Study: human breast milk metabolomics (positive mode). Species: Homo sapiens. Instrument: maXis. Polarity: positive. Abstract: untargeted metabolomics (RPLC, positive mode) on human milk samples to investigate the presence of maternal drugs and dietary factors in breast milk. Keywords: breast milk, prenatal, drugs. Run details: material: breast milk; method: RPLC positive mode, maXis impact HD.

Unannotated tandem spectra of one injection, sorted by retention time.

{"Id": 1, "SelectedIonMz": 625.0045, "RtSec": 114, "peaks": {"622.0293": 999, "623.0305": 350, "540.0059": 122, "477.9913": 70, "475.9928": 54, "558.0171": 54, "393.9680": 47, "413.9767": 46, "331.9515": 44, "455.9879": 40, "541.0110": 34, "395.9661": 31}}

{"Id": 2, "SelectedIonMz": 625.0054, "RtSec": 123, "peaks": {"622.0283": 999, "623.0306": 350, "540.0065": 147, "413.9768": 70, "558.0172": 65, "477.9907": 64, "541.0097": 52, "455.9913": 47, "415.9730": 44, "393.9702": 42, "475.9924": 42, "331.9563": 30}}

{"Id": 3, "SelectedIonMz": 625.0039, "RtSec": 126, "peaks": {"622.0275": 999, "623.0310": 335, "540.0050": 174, "475.9928": 85, "558.0175": 59, "477.9910": 57, "287.9460": 47, "541.0063": 46, "455.9885": 45, "413.9729": 40, "415.9677": 37, "274.9314": 34, "351.9590": 33, "309.9537": 32, "393.9691": 32}}

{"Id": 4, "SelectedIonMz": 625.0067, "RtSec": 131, "peaks": {"622.0281": 999, "623.0319": 429, "540.0056": 159, "477.9893": 93, "393.9707": 80, "455.9865": 74, "331.9555": 72, "558.0174": 59, "475.9915": 57, "413.9799": 45, "541.0090": 44, "269.9388": 43, "559.0222": 40, "352.9531": 37, "329.9594": 36, "415.9684": 34, "289.9448": 31, "540.0703": 30}}

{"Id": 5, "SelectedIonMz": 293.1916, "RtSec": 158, "peaks": {"202.1074": 999, "102.0912": 899, "145.0503": 737, "123.1163": 493, "203.1103": 239, "99.0456": 188, "146.0518": 188, "84.0827": 140, "128.1078": 133, "81.0727": 117, "101.0207": 94, "228.1244": 94, "124.1208": 64, "79.0561": 54, "85.0620": 50, "103.0975": 49, "72.9955": 48, "184.1754": 48, "93.0708": 46, "55.9952": 44, "108.0945": 44, "105.0696": 43, "95.0839": 43, "110.1011": 42, "142.1281": 42, "132.9555": 41, "91.0547": 41, "103.0257": 37}}

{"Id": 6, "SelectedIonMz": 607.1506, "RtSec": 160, "peaks": {"301.0732": 999, "302.0766": 165, "329.0685": 129, "226.0237": 51, "303.0626": 44, "330.0716": 38, "280.0948": 37, "582.2928": 37, "129.1001": 35, "125.0984": 32, "197.0855": 31, "150.0609": 31, "137.0643": 30}}

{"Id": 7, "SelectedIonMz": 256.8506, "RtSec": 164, "peaks": {"102.0913": 999, "145.0497": 704, "123.1175": 415, "84.0828": 307, "184.1709": 294, "202.1072": 272, "99.0430": 239, "128.1072": 165, "127.0444": 144, "101.0211": 131, "83.0877": 130, "103.0956": 116, "203.1153": 108, "79.0511": 105, "125.0226": 101, "134.9660": 100, "95.0883": 98, "233.0842": 95, "225.0724": 93, "116.9553": 92, "123.0742": 92, "203.8113": 90, "146.0529": 89, "203.9411": 89, "108.0777": 87, "109.9623": 87, "121.0996": 84, "92.9727": 81}}

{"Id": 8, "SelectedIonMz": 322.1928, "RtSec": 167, "peaks": {"102.0901": 999, "260.1123": 816, "202.1104": 662, "123.1155": 557, "145.0504": 450, "203.0559": 340, "124.1197": 288, "302.1983": 226, "99.0420": 175, "82.0726": 166, "177.0468": 149, "274.2766": 149, "186.1783": 147, "128.1046": 139, "172.0437": 135, "235.1101": 132, "207.1683": 130, "283.9035": 130, "262.1182": 128, "259.9663": 124, "203.1112": 122, "101.0216": 120, "220.0815": 120, "101.8886": 117, "159.0309": 115, "194.9563": 113, "205.0650": 113, "182.9296": 111}}

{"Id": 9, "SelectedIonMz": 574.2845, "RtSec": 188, "peaks": {"156.0772": 999, "110.0704": 567, "240.1318": 467, "159.0766": 439, "153.1014": 388, "211.1426": 383, "371.2280": 350, "181.1311": 267, "468.2805": 265, "129.1027": 264, "237.1345": 224, "201.1047": 204, "353.2147": 195, "102.0533": 191, "345.1766": 184, "352.1617": 181, "286.1244": 180, "187.0697": 175, "84.0814": 171, "413.2358": 171, "440.2399": 169, "185.0903": 168, "222.1239": 161, "258.1454": 155, "213.1187": 152, "298.1784": 152, "166.0568": 151, "423.2574": 151}}

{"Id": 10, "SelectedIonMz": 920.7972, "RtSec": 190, "peaks": {"129.1022": 999, "503.2337": 723, "211.1442": 689, "394.7092": 655, "750.3765": 646, "494.2369": 620, "341.9428": 612, "183.1555": 603, "687.2366": 603, "197.0435": 594, "503.7285": 594, "776.3152": 577, "346.2202": 568, "504.2527": 568, "675.4891": 568, "505.2415": 560, "596.3299": 560, "263.1232": 551, "168.0620": 542, "855.8973": 542, "521.6984": 525, "502.7718": 517, "113.0776": 508, "131.0437": 508, "204.0835": 508, "685.8306": 508, "756.2417": 508, "829.7328": 508}}

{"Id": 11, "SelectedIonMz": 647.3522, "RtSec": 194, "peaks": {"532.3224": 999, "533.3246": 415, "237.1380": 266, "254.1592": 264, "136.0755": 246, "647.3501": 246, "129.1047": 193, "187.0682": 171, "244.0908": 131, "226.1236": 126, "364.7408": 116, "173.1274": 111, "171.0765": 109, "216.1095": 108, "536.2643": 108, "84.0783": 106, "534.3286": 106, "566.8116": 106, "570.3429": 103, "86.0971": 102, "168.0491": 102, "199.0717": 102, "435.2758": 102, "314.1553": 101, "509.2848": 101, "235.1191": 99, "410.2537": 99, "575.6628": 96}}

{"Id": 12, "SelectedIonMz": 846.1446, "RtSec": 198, "peaks": {"136.0763": 999, "110.0715": 799, "245.0779": 543, "837.3846": 453, "147.1135": 448, "263.1458": 448, "310.1780": 430, "704.3121": 360, "358.2032": 347, "714.8452": 336, "571.2897": 313, "611.2890": 292, "715.3396": 292, "836.8876": 277, "129.1006": 264, "213.0873": 261, "571.7912": 261, "261.1413": 248, "130.0848": 246, "183.1500": 246, "224.0990": 243, "438.2324": 238, "383.7177": 235, "189.0946": 233, "451.7469": 233, "97.0281": 228, "161.1036": 217, "586.2557": 217}}

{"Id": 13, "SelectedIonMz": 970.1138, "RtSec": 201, "peaks": {"133.0600": 999, "213.0874": 928, "326.1693": 801, "183.1499": 612, "303.1082": 600, "231.0976": 572, "310.1754": 567, "542.2442": 546, "540.2683": 500, "86.0955": 491, "524.2373": 421, "243.1344": 381, "455.2085": 380, "339.6865": 364, "655.3300": 354, "435.1645": 352, "625.2705": 352, "215.1388": 333, "345.1839": 323, "308.1595": 314, "512.2999": 307, "543.2490": 307, "312.1586": 302, "638.3175": 298, "560.2554": 295, "321.1214": 291, "189.0679": 281, "199.0727": 279}}

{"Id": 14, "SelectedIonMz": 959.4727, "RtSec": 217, "peaks": {"286.1762": 999, "183.1494": 408, "211.1431": 322, "287.1795": 198, "189.1238": 64, "385.2419": 58, "858.9039": 53, "184.1521": 47, "171.1139": 43, "86.0981": 41, "212.1464": 37, "288.1794": 36, "858.4065": 32}}

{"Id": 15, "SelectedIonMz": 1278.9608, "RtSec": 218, "peaks": {"1278.9628": 999, "204.0875": 615, "858.3955": 360, "512.2084": 267, "138.0544": 235, "357.1763": 228, "274.0946": 226, "144.0634": 217, "366.1404": 211, "287.1799": 200, "1083.4810": 198, "211.1410": 191, "286.1785": 178, "85.0288": 176, "168.0642": 176, "569.2233": 172, "731.2693": 159, "672.3047": 156, "1272.9470": 152, "186.0784": 150, "890.0082": 150, "109.0305": 146, "1044.4762": 141, "1159.6902": 141, "1183.9011": 141, "859.9224": 133, "1273.1545": 132, "859.4117": 128}}

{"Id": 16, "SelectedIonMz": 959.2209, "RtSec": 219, "peaks": {"286.1758": 999, "183.1507": 489, "211.1459": 389, "153.0687": 199, "385.2433": 167, "212.1514": 149, "204.0832": 146, "138.0570": 137, "199.0719": 109, "189.1224": 107, "709.3251": 107, "864.8719": 107, "357.1826": 106, "883.8695": 104, "206.0627": 103, "185.1573": 101, "235.1011": 101, "420.7364": 101, "792.8586": 101, "860.5338": 101, "87.0554": 97, "518.1363": 97, "630.3306": 97, "184.1578": 96, "818.7074": 91, "875.9797": 91, "110.0703": 90, "168.2168": 90}}

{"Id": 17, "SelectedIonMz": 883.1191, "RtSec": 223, "peaks": {"286.1749": 999, "183.1485": 493, "157.1319": 273, "204.0845": 253, "185.1228": 211, "287.1779": 205, "530.7958": 205, "211.1448": 187, "247.0758": 187, "521.7791": 180, "82.9466": 172, "60.9945": 167, "850.4163": 165, "233.1633": 161, "170.0289": 156, "291.1300": 156, "696.3812": 156, "110.0708": 154, "750.3221": 154, "366.1382": 152, "688.2271": 150, "753.7838": 150, "697.8193": 147, "587.9760": 145, "644.8358": 145, "215.1346": 143, "240.1457": 143, "339.1879": 143}}

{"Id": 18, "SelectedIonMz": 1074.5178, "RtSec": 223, "peaks": {"286.1760": 999, "211.1432": 247, "183.1495": 194, "287.1785": 177, "189.1238": 73, "138.0558": 46, "212.1461": 45, "385.2446": 43, "244.0937": 41, "204.0876": 35, "288.1799": 34, "315.1269": 34}}

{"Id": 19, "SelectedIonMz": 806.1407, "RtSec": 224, "peaks": {"286.1752": 999, "211.1449": 434, "183.1505": 379, "244.0917": 306, "133.0604": 239, "287.1768": 221, "189.1237": 154, "101.0720": 104, "171.0760": 100, "212.1480": 95, "240.0977": 85, "227.0634": 85, "430.1610": 80, "288.1808": 77, "184.1462": 72, "217.0839": 72, "228.0977": 71, "284.1552": 67, "455.2339": 67, "658.2631": 67, "710.8109": 66, "197.1286": 64, "226.0833": 64, "644.3074": 64, "189.0856": 63, "241.0794": 60, "488.2581": 60, "215.0675": 59}}

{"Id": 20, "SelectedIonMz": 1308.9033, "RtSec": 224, "peaks": {"204.0883": 999, "366.1411": 909, "138.0536": 634, "186.0741": 518, "168.0667": 422, "139.0573": 340, "314.1196": 231, "205.0920": 183, "286.1767": 168, "197.0490": 141, "645.5880": 140, "512.1918": 132, "121.0446": 123, "1215.3373": 119, "657.2470": 116, "868.4347": 114, "127.0423": 110, "185.0921": 110, "1077.7035": 110, "196.1097": 108, "569.8113": 108, "144.0642": 107, "229.1286": 107, "283.1068": 107, "136.0732": 105, "163.9691": 105, "547.2622": 105, "712.7803": 105}}

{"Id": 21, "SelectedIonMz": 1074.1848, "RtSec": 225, "peaks": {"286.1765": 999, "211.1440": 298, "183.1501": 298, "287.1798": 253, "204.0871": 173, "385.2433": 85, "186.0797": 80, "244.0918": 74, "138.0559": 73, "366.1413": 72, "126.0565": 65, "189.1256": 63, "274.0938": 56, "129.0647": 51, "171.0752": 51, "946.4207": 51, "168.0646": 49, "896.4067": 49, "144.0659": 48, "288.1815": 42, "775.0013": 41, "512.1976": 40, "599.3730": 40, "614.7864": 40, "187.1425": 40, "293.1892": 40, "979.1389": 40, "197.1316": 39}}

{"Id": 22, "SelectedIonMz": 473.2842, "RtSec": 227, "peaks": {"102.0917": 999, "473.2849": 434, "123.1192": 246, "470.3357": 182, "103.0945": 166, "128.1061": 118, "125.0967": 115, "298.1624": 100, "205.0782": 95, "215.0532": 94, "291.0082": 87, "302.1957": 84, "341.8548": 84, "189.0893": 83, "83.0553": 80, "150.9682": 80, "275.0814": 80, "226.1029": 78, "159.0232": 77, "329.0292": 77, "81.0744": 75, "210.9712": 75, "352.1714": 74, "234.0599": 73, "233.1181": 71, "231.0769": 70, "296.9146": 70, "206.0912": 69}}

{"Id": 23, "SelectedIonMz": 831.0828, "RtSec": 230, "peaks": {"286.1768": 999, "183.1493": 659, "211.1438": 528, "287.1768": 253, "171.0777": 169, "184.1527": 168, "774.3340": 159, "189.1243": 156, "212.1461": 153, "159.0807": 145, "302.1326": 137, "442.1924": 129, "824.3819": 120, "673.2697": 116, "288.1439": 109, "197.1263": 104, "355.1731": 102, "589.8287": 102, "296.0895": 101, "102.0553": 100, "189.1506": 98, "377.1259": 97, "131.0791": 95, "214.0834": 95, "314.2104": 95, "284.1950": 94, "682.2692": 91, "285.1576": 90}}

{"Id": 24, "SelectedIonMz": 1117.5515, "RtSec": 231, "peaks": {"286.1765": 999, "287.1767": 209, "211.1429": 191, "183.1498": 174, "974.4616": 117, "189.1234": 111, "204.0873": 101, "974.9682": 101, "385.2425": 84, "126.0561": 77, "916.4168": 70, "915.9231": 69, "284.1577": 62, "975.4710": 57, "668.7768": 57, "724.8127": 52, "774.3524": 48, "302.1733": 48, "366.1373": 47, "186.0768": 47, "850.3819": 46, "1117.5626": 45, "686.4055": 45, "911.9528": 44, "859.3995": 42, "86.0967": 39, "859.8812": 39, "215.1386": 36}}

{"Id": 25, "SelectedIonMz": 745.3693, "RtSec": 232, "peaks": {"286.1757": 999, "183.1511": 368, "287.1766": 344, "211.1445": 310, "203.0665": 174, "242.0788": 143, "189.1209": 134, "371.1236": 96, "157.0614": 95, "175.0695": 94, "347.1197": 92, "398.1246": 87, "197.1243": 79, "385.2368": 73, "217.0799": 71, "260.0887": 70, "147.0733": 68, "184.1567": 68, "232.0981": 68, "139.1293": 67, "517.1947": 66, "129.0645": 65, "668.7763": 65, "668.2682": 60, "284.1624": 59, "563.1999": 57, "601.2133": 56, "572.2147": 54}}

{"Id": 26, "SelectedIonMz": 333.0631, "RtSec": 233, "peaks": {"333.0593": 999, "109.0532": 137, "168.0876": 118, "156.0091": 115, "156.0741": 113, "106.0353": 105, "105.0327": 104, "149.0582": 104, "208.0933": 104, "125.0070": 102, "246.1110": 99, "257.0289": 99, "121.0625": 96, "123.0544": 88, "186.1292": 88, "111.0803": 86, "283.8362": 85, "203.0373": 83, "305.0041": 83, "135.1164": 81, "312.0818": 80, "128.9809": 75, "175.0024": 73, "177.0504": 73, "187.0579": 73, "212.0954": 72, "247.1005": 72, "331.2049": 72}}

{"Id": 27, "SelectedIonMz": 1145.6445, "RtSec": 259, "peaks": {"415.2524": 999, "204.0853": 691, "371.1906": 691, "300.1536": 493, "470.2542": 446, "471.2646": 443, "853.5010": 407, "301.1653": 394, "528.3360": 321, "230.1129": 287, "416.2695": 269, "310.2130": 263, "372.2014": 258, "156.8348": 219, "126.0612": 203, "433.8192": 203, "101.0737": 193, "138.0539": 193, "512.1896": 193, "109.0306": 188, "115.0905": 188, "295.1531": 188, "335.2494": 183, "874.8621": 183, "144.0650": 177, "82.9484": 175, "211.1427": 175, "342.1490": 172}}

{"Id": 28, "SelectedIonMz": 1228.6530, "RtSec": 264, "peaks": {"168.0668": 999, "138.0551": 796, "204.0862": 677, "366.1400": 458, "159.0919": 409, "186.0766": 400, "126.0533": 382, "139.0579": 376, "144.0632": 367, "129.1019": 328, "136.0772": 311, "368.1433": 297, "274.0940": 290, "367.1396": 255, "167.0305": 215, "1016.5766": 185, "292.1041": 179, "120.0784": 176, "169.1283": 161, "531.5388": 157, "533.3093": 156, "731.2718": 156, "84.0797": 154, "1059.2069": 154, "226.1198": 152, "512.1959": 152, "1119.5634": 152, "205.0891": 150}}

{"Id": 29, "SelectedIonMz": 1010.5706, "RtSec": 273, "peaks": {"169.1314": 999, "197.1299": 985, "325.1843": 852, "136.0755": 705, "183.1482": 646, "171.1121": 621, "129.1026": 540, "396.2268": 511, "509.3131": 509, "426.2286": 488, "280.1659": 486, "414.2331": 475, "211.1410": 472, "143.1197": 468, "326.1917": 457, "862.4756": 452, "282.1801": 434, "252.1054": 416, "485.2285": 405, "212.1463": 402, "226.1190": 396, "118.0867": 393, "110.0714": 380, "456.2735": 380, "126.0545": 373, "205.1160": 364, "566.3298": 364, "120.0825": 359}}

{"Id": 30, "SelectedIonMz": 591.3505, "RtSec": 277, "peaks": {"278.1894": 999, "279.1941": 333, "233.1327": 173, "234.1342": 90, "278.2331": 81, "207.1167": 76, "117.0700": 74, "267.1692": 70, "91.0530": 66, "105.0691": 66, "191.0843": 65, "363.1707": 54, "123.1162": 50, "154.8394": 48, "326.8795": 48, "277.8067": 47, "216.9431": 46, "280.9335": 46, "289.0578": 46, "155.0824": 46, "277.9826": 45, "208.1221": 44, "407.2514": 44, "129.0708": 44, "218.1168": 44, "280.1946": 44, "281.1701": 44, "240.2339": 42}}

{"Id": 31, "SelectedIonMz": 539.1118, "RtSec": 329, "peaks": {"539.1107": 999, "484.0879": 134, "480.0957": 128, "451.0898": 122, "396.0890": 97, "418.1794": 92, "456.0615": 87, "395.0964": 86, "329.0722": 83, "434.9872": 83, "493.2212": 77, "184.0794": 75, "317.0002": 75, "360.1464": 75, "369.8918": 75, "470.0877": 75, "359.7771": 73, "422.0909": 73, "162.0479": 72, "346.9382": 72, "481.0986": 72, "525.1550": 71, "406.0732": 69, "462.0840": 69, "482.0970": 69, "149.1078": 68, "313.2245": 68, "422.8264": 68}}

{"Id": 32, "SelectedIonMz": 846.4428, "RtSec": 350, "peaks": {"119.0854": 999, "415.2129": 397, "135.0803": 352, "437.1958": 231, "281.1386": 198, "416.2185": 141, "282.1448": 100, "129.0561": 94, "147.0643": 84, "136.0858": 80, "133.0642": 62, "438.1956": 56, "120.0890": 52, "107.0855": 48, "417.2196": 45, "185.0979": 35, "198.1213": 35, "117.0716": 35, "354.2410": 32, "147.0904": 31, "118.9417": 31, "111.0441": 30, "202.1042": 30, "405.9572": 30}}

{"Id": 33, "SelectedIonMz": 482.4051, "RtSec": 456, "peaks": {"133.0856": 999, "283.1750": 786, "89.0602": 359, "284.1763": 310, "177.1133": 294, "195.1243": 277, "239.1487": 245, "79.0045": 154, "122.0316": 133, "151.0990": 127, "405.1574": 127, "90.0644": 123, "107.0719": 120, "207.9622": 116, "458.8944": 116, "109.1035": 114, "343.8211": 114, "402.8663": 114, "252.8403": 112, "301.8854": 112, "214.9428": 108, "437.2177": 108, "162.0914": 106, "294.1877": 103, "178.1120": 101, "300.9949": 101, "480.1848": 101, "279.0352": 99}}

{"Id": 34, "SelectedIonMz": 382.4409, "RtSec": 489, "peaks": {"382.4412": 999, "214.2521": 243, "212.2346": 126, "184.0763": 96, "314.8566": 90, "183.0486": 88, "177.9926": 79, "213.1718": 79, "184.8882": 76, "186.2229": 73, "193.1211": 73, "257.2245": 72, "380.2993": 72, "264.2685": 69, "323.3361": 69, "229.1236": 68, "175.0030": 67, "268.7909": 67, "165.1249": 66, "157.1092": 65, "235.2176": 65, "302.8085": 62, "353.8268": 62, "167.0540": 61, "232.1091": 61, "164.9155": 60, "119.9654": 59, "214.2179": 59}}

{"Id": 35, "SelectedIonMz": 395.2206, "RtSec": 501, "peaks": {"174.9887": 999, "189.0056": 715, "170.9956": 600, "173.0110": 526, "167.0371": 366, "199.0260": 315, "177.0069": 245, "169.0287": 242, "176.9860": 238, "142.9987": 237, "191.0009": 235, "172.9903": 228, "158.9961": 227, "185.0107": 225, "184.9851": 222, "201.0196": 195, "116.9745": 181, "145.0150": 176, "156.9771": 172, "130.9981": 166, "153.0212": 165, "349.1810": 159, "116.9821": 156, "115.9640": 136, "313.1654": 132, "157.0163": 130, "118.9697": 128, "187.0240": 126}}

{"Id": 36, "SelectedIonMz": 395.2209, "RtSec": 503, "peaks": {"189.0055": 999, "174.9914": 751, "185.0111": 532, "173.0103": 453, "176.9868": 450, "158.9957": 444, "203.0201": 427, "199.0260": 376, "209.0849": 320, "145.0178": 296, "143.0012": 280, "152.9967": 280, "191.0015": 277, "177.0053": 273, "126.9808": 262, "118.9665": 250, "131.0030": 248, "171.0322": 248, "167.0382": 242, "160.9920": 235, "163.0237": 231, "169.0510": 226, "313.1680": 226, "213.0440": 218, "116.9805": 209, "163.9871": 208, "156.9811": 200, "187.0250": 194}}

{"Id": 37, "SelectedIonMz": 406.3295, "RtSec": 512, "peaks": {"184.0733": 999, "264.2676": 968, "360.3204": 581, "361.3296": 297, "86.1034": 181, "125.0007": 155, "179.1132": 155, "265.2916": 142, "390.1888": 120, "150.9804": 119, "177.1605": 117, "218.8595": 117, "262.2471": 117, "360.0299": 115, "288.1497": 111, "337.1922": 111, "368.3949": 111, "270.2227": 109, "360.3808": 107, "109.0991": 105, "160.0098": 105, "218.0897": 105, "189.0045": 101, "296.8906": 101, "363.1447": 99, "269.1295": 97, "263.2589": 95, "271.0206": 93}}

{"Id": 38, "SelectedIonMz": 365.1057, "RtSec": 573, "peaks": {"365.1057": 999, "184.8897": 153, "125.0021": 118, "184.0704": 115, "305.0852": 101, "264.2672": 99, "163.0923": 92, "281.1006": 89, "309.2165": 77, "347.0960": 76, "279.1841": 75, "98.9841": 72, "277.0624": 71, "172.7878": 70, "265.1330": 69, "185.0437": 68, "185.8911": 68, "289.2374": 64, "226.1209": 63, "291.3271": 63, "319.2164": 63, "95.0875": 60, "177.0521": 58, "265.2876": 58, "187.1154": 57, "271.1644": 57, "251.1329": 56, "292.1759": 56}}

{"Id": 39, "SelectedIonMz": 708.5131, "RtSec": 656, "peaks": {"495.2671": 999, "551.3301": 882, "607.3916": 859, "663.4543": 659, "608.3973": 406, "552.3340": 353, "664.4572": 332, "496.2728": 235, "439.2061": 186, "609.3969": 147, "553.3358": 116, "497.2767": 69, "665.4598": 65, "363.1736": 46, "440.2078": 43, "663.5754": 36, "551.4031": 33}}

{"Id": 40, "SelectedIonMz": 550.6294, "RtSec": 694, "peaks": {"550.6267": 999, "440.2979": 85, "90.9769": 81, "99.0059": 72, "311.3207": 71, "268.3014": 67, "475.2220": 67, "341.3956": 66, "267.1533": 65, "342.1600": 63, "360.1166": 59, "225.0489": 58, "459.4429": 58, "287.8767": 55, "377.1916": 55, "202.1976": 52, "296.3436": 52, "379.9110": 52, "263.1616": 50, "354.1399": 50, "513.5085": 50, "547.3651": 50, "283.1070": 49, "385.1359": 49, "297.8092": 48, "376.6899": 45, "484.3877": 44, "307.0668": 42}}

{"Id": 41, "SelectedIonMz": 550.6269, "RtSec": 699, "peaks": {"550.6274": 999, "481.3858": 99, "547.3500": 86, "307.1812": 84, "172.8971": 79, "299.3509": 78, "115.9642": 74, "296.3387": 74, "390.1408": 74, "448.3084": 73, "227.2337": 70, "205.0078": 68, "324.1965": 65, "505.2122": 63, "291.1330": 61, "328.9130": 61, "319.2369": 60, "371.2378": 60, "365.1885": 59, "298.3367": 53, "441.4198": 53, "296.2835": 50, "542.9501": 50, "547.4291": 50, "325.2066": 46, "230.9857": 45, "346.0940": 45, "333.2389": 43}}

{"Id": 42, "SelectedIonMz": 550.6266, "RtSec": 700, "peaks": {"550.6254": 999, "298.3416": 73, "299.3433": 71, "178.0923": 68, "279.0998": 66, "211.2012": 65, "151.1606": 59, "311.1511": 58, "325.2023": 58, "477.2546": 55, "213.0020": 54, "343.2110": 54, "375.3315": 52, "137.0940": 51, "348.2637": 51, "548.3351": 51, "308.1498": 50, "402.1754": 49, "278.1806": 48, "415.1184": 48, "131.1639": 47, "186.1478": 47, "505.3132": 47, "324.1850": 45, "456.3910": 45, "461.2152": 45, "194.0878": 42, "321.2390": 41}}

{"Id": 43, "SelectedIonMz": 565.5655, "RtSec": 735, "peaks": {"310.3120": 999, "282.2827": 715, "311.3108": 418, "281.2996": 357, "299.3079": 314, "327.3344": 204, "563.3774": 190, "309.3261": 171, "283.2799": 143, "300.3081": 143, "312.3193": 93, "137.0600": 88, "87.0389": 84, "162.1015": 82, "207.0974": 81, "520.5972": 80, "269.8346": 70, "298.2731": 70, "500.2625": 69, "562.3838": 67, "329.3479": 65, "313.2429": 63, "284.2863": 59, "565.5585": 58, "328.3739": 57, "563.3214": 54, "221.2189": 50, "293.1354": 50}}

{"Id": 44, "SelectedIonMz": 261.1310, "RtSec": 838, "peaks": {"261.1324": 999, "184.0953": 148, "164.0758": 144, "192.8826": 137, "147.0803": 126, "121.0624": 119, "153.0880": 118, "161.0962": 118, "220.1726": 118, "152.0616": 112, "146.0672": 110, "179.1128": 110, "194.0815": 110, "152.9921": 109, "123.9867": 107, "167.0685": 107, "130.1235": 105, "205.1529": 105, "152.1131": 103, "156.0885": 103, "218.0951": 103, "238.8891": 102, "148.0778": 100, "189.0861": 100, "204.1377": 100, "208.8825": 100, "133.0950": 98, "133.0652": 96}}

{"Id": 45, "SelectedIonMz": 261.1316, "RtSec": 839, "peaks": {"261.1327": 999, "245.1572": 125, "161.0985": 119, "119.0849": 108, "189.1386": 105, "149.0619": 100, "205.1222": 91, "258.1590": 91, "219.1303": 89, "227.1594": 87, "132.0608": 79, "164.1087": 79, "147.1194": 77, "213.1307": 77, "122.0546": 76, "109.9876": 75, "176.1065": 75, "188.0942": 75, "95.0856": 72, "256.8925": 72, "137.1157": 67, "258.2769": 67, "168.0693": 66, "189.0892": 66, "137.1343": 65, "149.1250": 65, "171.0909": 64, "220.1733": 64}}

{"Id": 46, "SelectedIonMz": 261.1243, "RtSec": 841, "peaks": {"261.1214": 999, "161.0924": 289, "163.0995": 255, "146.0820": 252, "107.0462": 248, "164.1009": 241, "175.1111": 206, "149.0544": 197, "207.1142": 181, "91.0484": 178, "220.1629": 174, "189.0824": 171, "134.0635": 164, "165.0830": 164, "217.1521": 164, "124.0819": 162, "156.0995": 153, "193.1153": 145, "99.0981": 137, "109.0596": 137, "119.0469": 137, "122.0642": 137, "145.0628": 136, "123.1108": 132, "152.0574": 132, "119.0850": 127, "161.0581": 125, "206.1087": 125}}
